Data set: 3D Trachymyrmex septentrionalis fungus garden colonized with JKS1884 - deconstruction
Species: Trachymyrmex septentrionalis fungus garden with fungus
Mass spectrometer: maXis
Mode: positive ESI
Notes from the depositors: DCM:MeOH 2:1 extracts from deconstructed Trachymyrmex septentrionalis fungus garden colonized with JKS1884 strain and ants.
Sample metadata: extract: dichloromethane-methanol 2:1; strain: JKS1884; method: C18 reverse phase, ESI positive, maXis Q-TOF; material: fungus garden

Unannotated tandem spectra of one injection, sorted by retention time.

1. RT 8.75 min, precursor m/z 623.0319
623.0322 100
620.7055 19
559.0236 4
558.0174 31
541.0115 10
540.0062 98
478.9882 4
477.9887 36
475.9943 21
457.9827 7
455.9889 19
415.9735 14
413.9773 15
393.9711 18
373.9646 4
353.9556 4
351.9605 9
331.9524 12
329.9564 4
289.9433 6
287.9485 4
269.9370 5

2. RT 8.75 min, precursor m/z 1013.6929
1013.6848 98
1011.6766 65
926.5956 45
925.5977 83
924.5881 56
923.5846 100
907.5793 24
889.5731 26
886.5676 28
885.5700 44
853.5870 24
851.5601 43
836.5134 34
835.4985 41
783.4953 24
741.4649 30
739.4732 27
725.4608 29
701.4662 28
557.3442 26
333.1981 26
277.2134 29

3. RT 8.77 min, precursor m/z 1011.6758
1011.6743 96
925.5986 59
924.5889 57
923.5833 100
907.5841 22
906.5824 23
885.5679 25
865.5809 24
853.5688 23
852.5709 20
851.5786 47
849.5911 21
839.5770 19
785.4927 23
763.4748 23
755.4689 25
725.4579 20
701.4537 26
699.4399 35
335.2161 34
317.2104 26
277.2110 21

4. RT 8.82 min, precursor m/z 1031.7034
1031.7029 100
1029.6855 18
945.6265 15
944.6172 41
943.6108 78
901.5670 12
872.5906 17
871.5894 31
858.5777 14
857.5722 24
783.5009 17
781.4924 13
769.4843 19
755.4614 13
741.4531 21
717.4556 12
699.4470 12
629.3630 26
601.3665 12
547.3258 12
335.2184 15
333.2020 12

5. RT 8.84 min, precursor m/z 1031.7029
1031.6987 100
1029.6869 18
944.6183 36
943.6135 59
903.5810 15
901.5634 23
872.5956 18
871.5860 29
869.5759 18
813.4807 23
783.4968 17
781.4895 35
755.4711 22
743.4722 18
742.4639 15
741.4589 38
729.4590 16
629.3682 25
589.3365 26
587.3547 17
557.3437 18
405.2250 17

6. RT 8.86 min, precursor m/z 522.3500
520.5811 100
506.5602 27
365.1677 23
328.3201 20
313.2641 26
309.1015 21
300.3372 20
296.3317 42
284.3269 42
282.3149 26
270.3154 35
268.2962 64
267.2696 27
254.0456 51
253.0424 20
239.2356 26
193.1226 20
189.1761 37
140.1428 23
135.0440 19
125.0522 18
96.0906 18

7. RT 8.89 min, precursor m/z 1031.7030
1031.7068 100
1029.6881 33
859.5933 29
857.5783 42
829.5079 27
781.4842 40
770.4964 40
769.4911 70
751.4803 35
741.4569 30
741.4261 30
729.4522 30
727.4625 24
717.4479 33
643.3787 29
629.3604 25
617.3604 30
603.3441 28
589.3369 33
557.3485 26
545.3438 37
335.2177 51

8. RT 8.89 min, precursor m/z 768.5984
768.6058 10
752.5946 9
751.5911 30
750.5892 58
736.5941 13
735.5954 30
734.5890 59
732.5722 18
680.5117 16
639.5016 6
528.3834 10
512.3555 35
496.3579 11
494.3466 10
475.3790 33
474.3777 100
457.3671 8
456.3667 21
237.1552 12
236.1472 67
184.0719 9
162.1119 7

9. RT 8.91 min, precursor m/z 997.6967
997.6970 45
979.6920 12
911.6126 15
910.6104 61
909.6064 100
892.6030 20
891.5960 29
869.5838 12
822.5234 18
821.5188 32
797.5842 9
797.5248 10
796.5828 11
758.4882 11
757.4860 28
740.4793 9
739.4801 10
727.4780 13
685.4650 15
667.4548 9
597.3769 13
335.2196 18

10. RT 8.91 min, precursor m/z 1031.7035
1031.7019 100
1029.6934 52
942.5998 26
941.6013 60
915.6177 24
859.5942 27
853.5074 31
825.5129 30
807.5153 26
769.4933 30
757.4901 25
741.4580 24
729.4734 27
725.4985 33
717.4526 34
669.3990 32
629.3648 24
617.3682 25
587.3528 28
505.2793 25
433.2531 34
335.2189 52

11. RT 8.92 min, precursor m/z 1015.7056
1015.7044 100
1013.6887 73
928.6307 22
927.6151 41
926.6075 17
925.6053 50
885.5698 22
871.5958 23
855.5973 19
854.6031 19
853.6186 17
841.5695 22
797.4966 24
781.4894 25
743.4768 22
741.4614 20
725.4586 31
630.3646 19
589.3442 19
573.3363 19
557.3466 22
317.2025 19

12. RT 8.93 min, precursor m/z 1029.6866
1029.6877 100
942.5907 32
941.5959 70
859.5944 59
807.5045 43
757.4835 27
739.4758 33
717.4594 39
670.4039 28
669.3935 30
617.3661 37
587.3654 28
557.3436 30
545.3391 27
515.3319 27
433.2536 29
353.1561 30
335.2181 74
317.2075 34
265.1434 34
240.0608 27
181.0461 37

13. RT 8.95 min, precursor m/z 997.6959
997.6984 86
980.6870 16
911.6171 22
910.6097 53
909.6096 100
892.5974 16
891.5947 28
870.5751 34
869.5800 46
851.5652 30
821.5171 20
797.5853 19
796.5845 26
782.4901 17
781.4854 30
758.4941 23
757.4851 45
717.4586 16
685.4582 21
597.3768 17
517.3458 16
335.2199 44

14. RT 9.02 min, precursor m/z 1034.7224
1034.7186 100
1032.7057 23
1031.7067 31
904.5779 32
903.5844 51
874.6130 21
873.6044 30
872.5894 22
860.5942 26
859.5914 48
784.5003 38
783.5052 52
770.4898 24
743.4724 42
730.4612 24
729.4566 42
653.3698 21
603.3523 22
599.3511 21
589.3323 53
405.2278 32
389.2287 20

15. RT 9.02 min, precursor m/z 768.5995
768.5973 7
765.5555 7
752.5872 6
751.6038 29
750.5851 56
736.6041 7
735.5911 24
734.5962 65
732.5778 13
641.4654 7
640.4824 10
628.4832 7
513.3650 15
512.3589 22
496.3600 10
494.3470 14
475.3754 37
474.3800 100
456.3657 19
236.1494 72
184.0728 8
162.1132 7

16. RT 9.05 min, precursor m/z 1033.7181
1033.7177 88
1031.7065 53
904.5865 32
903.5833 61
871.5944 55
859.5819 35
831.5159 40
784.5096 41
783.5008 92
769.4864 49
743.4700 53
741.4532 100
730.4572 32
729.4567 81
723.4457 45
653.3699 41
641.3691 49
629.3560 39
617.3705 37
589.3331 72
489.2504 32
429.2178 32

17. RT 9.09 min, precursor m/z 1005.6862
1005.6871 100
1002.7438 17
1001.7037 14
971.6750 13
917.5903 19
913.6304 16
846.5746 22
845.5690 43
843.5877 12
827.5740 13
826.6029 12
811.5627 28
758.4821 18
715.4932 11
713.4917 11
699.4736 21
685.4657 13
661.4572 19
573.3798 14
501.3477 14
377.2658 14
333.2036 21

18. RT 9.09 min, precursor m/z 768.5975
752.5975 18
751.5975 35
750.5882 42
736.5991 6
735.5989 35
734.5915 70
733.5785 8
732.5759 7
681.5214 9
680.5115 12
640.4791 19
512.3605 26
496.3655 14
476.3853 8
475.3813 25
474.3788 100
456.3675 26
236.1503 81
218.1358 6
184.0739 7
144.1012 10
117.0792 6

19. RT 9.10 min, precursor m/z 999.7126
999.7126 84
997.6988 15
981.7124 12
913.6376 17
912.6297 66
911.6251 100
909.6046 12
893.6223 14
869.5811 13
821.5196 15
798.6047 13
758.4845 14
757.4920 15
740.4872 16
739.4787 12
729.4977 12
712.4806 13
561.3434 12
517.3481 17
505.2782 22
375.2506 13
335.2183 17

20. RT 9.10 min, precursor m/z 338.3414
338.3398 100
336.3525 8
321.3329 22
320.3288 29
282.2836 7
280.2977 8
268.2682 7
177.1362 8
155.1487 9
150.0997 11
109.1028 12
100.0746 13
97.0992 11
96.0825 16
95.0880 9

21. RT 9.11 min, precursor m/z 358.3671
356.4126 41
355.4084 13
341.3588 4
310.3438 4
286.3400 4
285.3369 22
284.3313 100
283.3240 13
282.3148 61
268.3037 4
258.2463 4
238.0940 4
119.0747 6

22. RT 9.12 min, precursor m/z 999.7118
999.7136 87
912.6282 59
911.6245 100
910.6163 34
909.6075 74
892.6017 22
891.6016 50
870.5782 27
869.5742 47
851.5706 22
823.5216 23
822.5256 39
821.5182 93
803.5128 26
781.4911 27
757.4916 28
739.4763 30
725.4844 20
669.3987 36
597.3738 25
517.3483 21
335.2175 28

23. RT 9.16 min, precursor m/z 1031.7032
1031.7039 100
944.6288 31
943.6116 56
859.5906 58
827.5305 29
772.4983 25
771.4999 84
741.4976 26
729.4716 24
699.4540 28
685.4794 27
629.3648 45
615.3477 26
601.3661 28
587.3638 29
557.3481 25
505.2805 30
435.2315 27
377.2287 27
365.1559 36
281.1312 32
265.1405 43

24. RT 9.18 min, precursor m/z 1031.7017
1031.7045 82
944.6235 34
943.6128 47
860.6010 35
859.5992 50
772.5059 42
771.5023 100
729.4615 57
712.4386 24
711.4680 24
685.4617 24
641.3657 38
629.3626 70
617.3624 30
615.3478 25
577.3270 25
557.3442 24
517.3544 22
405.2205 25
335.2167 22
265.1389 27
181.0455 26

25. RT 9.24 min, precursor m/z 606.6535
606.6542 100
604.6481 5
590.6551 2
356.3955 2
352.3917 5
340.3939 3
338.3795 3
324.3638 2
324.3260 2
323.3297 6
298.3568 2
297.3279 2
268.3016 4
268.2690 2
267.2661 10
254.2839 2
218.1300 2
195.0980 4
149.1284 2
140.1112 2
109.0981 2
107.0557 2

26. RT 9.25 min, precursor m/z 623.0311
623.0325 87
620.7061 36
558.0161 37
541.0065 11
540.0059 100
478.9915 5
477.9911 44
475.9933 25
457.9832 8
455.9877 21
415.9714 19
413.9752 15
393.9708 27
351.9597 13
331.9540 17
291.9389 5
290.9272 5
289.9418 8
287.9488 7
268.2992 7
168.0034 5
125.9923 5

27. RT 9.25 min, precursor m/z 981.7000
981.7002 70
979.7087 18
963.6956 23
896.6255 21
894.6100 59
893.6154 100
891.6052 22
876.6102 19
875.6266 17
853.5844 29
852.6003 22
805.5312 37
781.5222 26
742.5114 29
741.4907 43
723.4865 23
670.4781 22
651.4562 23
601.3770 24
576.3605 17
561.3376 19
335.2222 27

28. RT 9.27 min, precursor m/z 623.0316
623.0321 96
620.7052 39
559.0159 5
558.0158 35
541.0070 12
540.0046 100
477.9882 45
475.9937 28
457.9817 8
455.9885 24
415.9720 14
413.9768 18
395.9688 6
393.9709 23
391.9770 5
373.9641 5
353.9526 6
351.9608 11
331.9511 14
329.9590 5
289.9437 8
287.9457 6

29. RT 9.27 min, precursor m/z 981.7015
981.7009 100
979.6967 25
964.6926 22
894.6096 77
893.6101 89
892.5969 44
891.5943 30
854.5903 29
853.5728 49
836.5646 23
803.4930 22
765.4894 39
741.4933 47
723.4824 21
711.4648 22
701.4800 30
683.4639 25
670.4741 25
669.4666 32
501.3643 25
433.2619 23
335.2228 30

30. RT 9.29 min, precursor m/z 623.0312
623.0316 93
620.7065 39
558.0170 40
541.0112 15
540.0075 100
478.9835 7
477.9894 47
475.9932 31
457.9822 9
455.9876 22
415.9727 17
413.9760 18
393.9709 26
373.9598 6
353.9573 6
351.9616 13
331.9529 12
291.9377 7
289.9413 7
287.9474 7
269.9362 8
268.3004 8

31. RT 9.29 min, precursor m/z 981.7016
981.7090 73
979.6865 39
894.6196 33
893.6118 58
892.6028 49
891.6016 100
875.5949 25
874.5964 24
873.5848 22
854.5836 32
853.5833 44
852.5824 23
851.5818 22
804.5146 35
803.5081 39
741.5004 57
739.4775 22
701.4559 21
669.4691 21
579.3677 30
541.3514 25
317.2083 31

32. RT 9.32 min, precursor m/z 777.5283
777.5276 27
744.5200 3
743.5197 6
689.4379 3
632.4330 7
631.4307 13
619.4341 4
618.4163 11
617.4150 29
616.4315 4
615.4361 9
615.3774 2
519.3312 3
506.3300 2
505.3311 6
435.3145 5
434.3109 34
433.3060 100
389.2486 3
333.2024 6
227.1238 3
207.0965 5

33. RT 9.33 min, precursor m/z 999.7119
999.7111 42
913.6261 18
912.6273 59
911.6211 100
893.6086 38
824.5359 18
823.5325 37
739.4747 28
727.4941 15
669.4026 21
657.3932 14
605.3660 16
575.3491 18
571.3610 15
517.3451 23
517.2776 16
505.2772 15
445.2552 21
433.2545 18
353.1583 15
335.2166 31
265.1395 15

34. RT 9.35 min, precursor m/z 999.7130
999.7108 48
913.6241 18
912.6246 67
911.6208 100
894.6160 24
893.6036 31
871.5930 31
869.5894 18
824.5419 33
823.5333 56
782.4911 40
781.4892 55
763.4733 27
717.4483 32
685.4779 18
629.3618 31
605.3677 19
587.3647 18
557.3465 20
475.2679 18
335.2200 28
181.0473 18

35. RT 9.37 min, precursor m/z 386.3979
384.4450 7
384.3502 2
383.4344 6
369.3940 5
368.3894 22
338.3657 3
302.3366 4
301.3283 19
300.3239 100
300.0804 2
298.2985 2
296.3282 3
285.3291 18
284.3302 84
284.2444 2
283.3172 17
282.3145 89
280.2995 3
256.2967 2
184.2135 3
126.1362 3
114.0904 4

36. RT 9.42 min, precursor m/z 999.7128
999.7068 63
911.6263 27
872.5945 32
871.5947 68
869.5755 26
853.5900 26
783.5048 32
742.4587 30
741.4603 51
723.4386 28
699.4403 18
687.4854 24
685.4669 21
653.3705 23
630.3669 28
629.3665 100
599.3563 19
590.3363 30
589.3340 42
559.3525 18
445.2619 24
429.2289 20

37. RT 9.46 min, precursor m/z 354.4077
354.4075 100
352.3527 1
337.3700 2
336.3663 4
335.9056 1
298.3149 1
285.2947 1
284.2959 4
256.2587 1
209.0777 1
208.7853 1
180.0683 1
144.1396 1
127.1394 1
113.1013 1
105.0747 1
102.0923 1
98.1082 1

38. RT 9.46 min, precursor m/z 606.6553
606.6533 100
604.6584 5
604.5380 2
409.3535 2
379.3305 2
352.3943 7
340.4027 3
328.3513 2
324.3361 5
323.3285 9
310.3403 2
298.3482 3
296.3242 4
284.3277 7
282.3114 2
267.2673 2
263.2012 2
153.1287 2
149.1342 2
147.1164 2
97.0646 2
95.0895 2

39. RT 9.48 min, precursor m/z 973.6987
973.7009 100
971.6827 14
940.6914 20
939.7000 22
885.6143 8
843.5953 9
829.5859 12
827.6079 20
815.5963 10
814.5964 38
813.5903 58
812.6158 9
811.6028 22
799.5615 10
743.5326 8
701.4960 11
661.4672 9
645.4653 11
629.4755 9
561.3599 8
391.2830 9
335.2141 23

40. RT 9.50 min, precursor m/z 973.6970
973.7023 100
956.6786 8
955.6813 9
941.6924 8
940.6876 17
939.6921 23
886.6086 8
885.6038 14
867.5973 8
828.6154 13
827.6003 37
815.5898 14
814.5991 38
813.5837 83
812.6060 17
811.6031 26
725.4945 8
701.4907 10
685.4628 7
629.4767 12
501.3512 8
335.2104 10

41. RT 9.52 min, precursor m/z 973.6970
973.6953 81
971.6669 10
940.6983 20
939.7020 21
885.6138 11
867.6002 10
828.6216 11
827.6012 42
815.5945 17
814.5917 42
813.5825 100
812.5928 17
811.5998 27
726.5056 10
702.4957 16
701.4924 17
687.4716 10
630.4727 16
629.4775 13
377.2634 10
336.2198 10
335.2196 25

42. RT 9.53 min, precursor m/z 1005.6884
1005.6875 65
914.6434 23
834.5895 47
833.5757 100
799.5729 21
759.5106 27
745.4915 31
743.5075 22
727.5213 22
727.4671 25
687.4869 34
675.4648 29
674.4664 28
673.4617 60
662.4672 40
661.4676 39
659.4794 30
645.4653 34
561.3749 35
489.3615 22
461.3680 23
333.2029 24

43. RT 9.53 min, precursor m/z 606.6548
606.6542 100
604.6663 5
604.5040 2
603.5422 1
590.6331 2
496.2712 2
495.2710 2
439.2029 4
352.3930 3
340.3850 2
324.3316 3
323.3306 2
310.3348 2
310.3023 2
296.3335 3
284.3294 5
282.3145 2
268.2716 2
267.2684 3
226.2521 2
157.1055 1
95.0887 2

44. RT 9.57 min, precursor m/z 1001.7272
1001.7260 54
914.6383 44
913.6392 100
833.5789 35
699.4752 22
687.4858 25
673.4568 48
605.3734 23
577.3742 27
519.3350 21
506.2831 23
493.3037 24
477.2779 21
461.2428 20
447.2590 21
353.1540 28
337.1606 24
281.1410 26
265.1364 21
253.0688 36
240.0621 21
181.0468 35

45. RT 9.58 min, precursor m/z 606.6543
606.6550 100
604.6617 6
604.5342 2
590.6498 2
495.2668 4
440.2204 1
383.1368 2
354.3542 1
352.3972 4
340.3880 3
338.3799 3
328.3615 2
326.3741 2
324.3368 2
324.2958 2
323.3283 8
298.3450 2
294.3143 2
284.3281 4
267.2722 5
160.1244 2
137.0998 2

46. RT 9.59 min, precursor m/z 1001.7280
1001.7280 100
915.6424 22
914.6428 69
913.6425 93
872.5941 29
871.5885 42
853.5833 45
833.5875 23
784.5110 27
783.5033 63
718.4616 23
717.4537 32
699.4572 34
687.4900 40
629.3603 54
617.3654 22
612.3719 23
531.3220 24
405.2165 22
353.1573 26
305.1365 29
223.0944 22

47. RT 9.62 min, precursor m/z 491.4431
491.4399 100
489.4180 30
489.3794 6
462.0842 5
385.8052 5
354.7960 6
142.9753 7
123.0756 8
100.0860 9

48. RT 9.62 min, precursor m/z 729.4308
729.4289 2
597.4894 1
577.4971 1
575.4993 2
515.2886 4
501.3515 1
499.2888 4
498.2829 32
497.2802 100
442.2200 2
441.2146 11
278.0147 2
255.1356 1
234.1555 3
233.1536 18
202.1314 3
201.1291 9
175.1167 2
173.0956 2
162.9809 1
120.9660 2
119.0860 1

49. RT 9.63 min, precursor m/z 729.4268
686.4410 2
613.4712 2
599.3384 3
575.4974 3
502.3588 3
501.3506 4
499.2750 4
498.2828 32
497.2760 100
442.2224 2
441.2131 13
291.2310 3
291.0213 2
239.2369 2
234.1553 3
233.1526 18
201.1273 10
175.1133 6
173.0976 3
145.0623 3
120.9680 5
119.0865 2

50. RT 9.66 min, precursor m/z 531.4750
531.4739 100
529.5519 3
529.4542 27
282.3104 3
252.2402 3
239.1836 3
208.1697 3
195.0614 4
167.1136 3
151.1023 4

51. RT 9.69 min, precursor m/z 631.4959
631.5051 2
629.5554 3
588.4441 4
587.4420 14
586.4351 32
532.3824 4
531.3770 21
530.3760 63
530.3128 4
476.3195 7
475.3179 31
474.3115 100
419.2564 8
418.2482 27
363.2009 2
362.1831 5
342.2277 3
327.3759 2
326.3731 3
282.1589 2
147.0483 2
97.0808 2

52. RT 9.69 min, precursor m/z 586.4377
584.6168 4
583.5002 5
558.0044 6
532.3760 6
531.3792 16
530.3716 18
476.3223 5
475.3182 19
474.3109 100
420.2548 3
419.2490 14
418.2510 66
418.1654 3
363.1827 3
362.1870 13
351.3135 3
342.2146 4
338.3330 3
326.3730 3
308.3328 3
283.2775 3
282.2831 3

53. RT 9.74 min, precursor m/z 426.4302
426.4330 6
424.4889 77
408.4487 6
380.4031 4
369.3940 23
368.3856 100
338.3663 5
314.3083 5
299.3154 11
298.3093 16
297.2973 5
296.2933 25
282.3037 4
280.3058 5
256.3074 5
247.0098 4
240.2684 12
228.9978 6
226.2610 5
212.2349 7
156.1735 5
128.1406 4

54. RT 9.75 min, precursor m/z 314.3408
314.3410 10
284.3285 3
283.3181 22
282.3142 100
269.2988 2
268.2989 3
254.2882 4
245.2613 2
244.2625 9
241.2740 2
240.2670 2
227.2594 3
226.2540 10
212.2285 2
198.2211 2
184.2057 4
170.1890 4
156.1786 2
142.1577 2
128.1430 2
101.1183 2
100.1141 3

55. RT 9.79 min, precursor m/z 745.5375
745.5385 67
743.5264 1
728.5272 2
727.5283 5
658.4500 2
657.4456 2
635.4396 1
617.4163 1
615.4370 1
497.2728 1
451.3187 2
444.2771 1
435.3098 6
434.3113 33
433.3067 100
394.3137 1
337.2271 2
336.2235 14
335.2178 58
225.1103 1
207.1002 2
135.1225 1

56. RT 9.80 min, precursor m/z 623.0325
623.0350 100
620.7049 69
558.0128 33
541.0096 9
540.0036 92
477.9925 39
475.9960 19
455.9833 30
415.9734 17
413.9772 9
395.9651 6
393.9677 23
353.9602 7
351.9568 14
331.9537 18
329.9591 5
300.3257 14
291.9386 6
290.9279 6
289.9466 6
287.9435 6
204.9752 7

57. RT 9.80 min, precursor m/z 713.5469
713.5443 35
711.5530 2
710.6343 1
696.5672 1
695.5363 4
599.5012 1
575.4832 1
497.2533 2
474.3359 2
459.2704 1
435.3179 5
434.3107 27
433.3048 100
393.3122 3
311.2715 1
291.2787 1
255.2191 1
175.1167 1
147.1249 1
145.0811 1
107.0813 1
95.0143 1

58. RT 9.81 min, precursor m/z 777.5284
777.5300 31
775.5843 11
661.4449 35
631.4560 8
576.4112 25
575.4067 18
561.3877 9
526.3145 9
524.3015 12
506.3399 8
505.3293 41
493.3257 27
492.3202 78
435.3125 13
434.3105 49
433.3094 100
393.3124 10
260.1305 12
251.1833 9
251.1285 13
249.1100 8
228.1115 9

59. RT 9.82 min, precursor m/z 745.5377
745.5399 54
743.5269 3
729.5391 1
728.5313 2
727.5374 5
701.4118 2
617.4226 3
575.3957 2
498.2849 5
497.2752 8
435.3124 4
434.3112 30
433.3070 100
415.3116 2
336.2242 8
335.2167 56
334.2107 2
333.2040 3
247.1703 2
225.1021 1
223.1377 1
173.1003 1

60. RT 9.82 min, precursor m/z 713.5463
713.5511 35
711.5263 1
695.5488 3
609.4245 1
573.4963 1
456.3529 1
435.3119 8
434.3072 22
433.3061 100
393.3090 1
380.3021 1
325.2336 1
314.2868 2
297.2852 1
297.2304 2
255.1787 2
239.0537 2
236.1478 1
187.1052 2
177.0567 1
144.0924 1
113.1004 1

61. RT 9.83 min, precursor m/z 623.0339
623.0328 81
620.7047 100
558.0216 29
541.0089 9
540.0071 79
477.9842 26
475.9951 18
455.9858 17
415.9684 10
414.9708 6
413.9731 19
395.9650 7
393.9711 18
353.9525 6
351.9561 12
331.9491 12
329.9574 6
309.9557 7
300.3278 13
291.9341 7
289.9471 6
269.9355 8

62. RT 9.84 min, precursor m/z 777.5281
777.5294 18
661.4440 6
643.4223 4
606.4203 16
605.4169 37
587.4114 3
576.4244 7
534.3621 7
524.3097 4
519.3376 5
506.3310 7
505.3274 20
493.3280 9
492.3221 24
452.2901 4
449.3044 4
435.3245 6
434.3091 26
433.3071 100
378.3245 6
351.2060 3
195.0988 6

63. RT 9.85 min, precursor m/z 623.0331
623.0354 70
620.7054 100
558.0159 33
541.0036 6
540.0049 80
477.9868 40
475.9930 19
457.9852 7
455.9873 14
415.9736 11
413.9749 9
395.9702 6
393.9695 13
373.9636 8
353.9509 6
351.9604 8
331.9550 13
309.9514 6
301.3279 8
300.3240 11
289.9438 9
287.9469 6
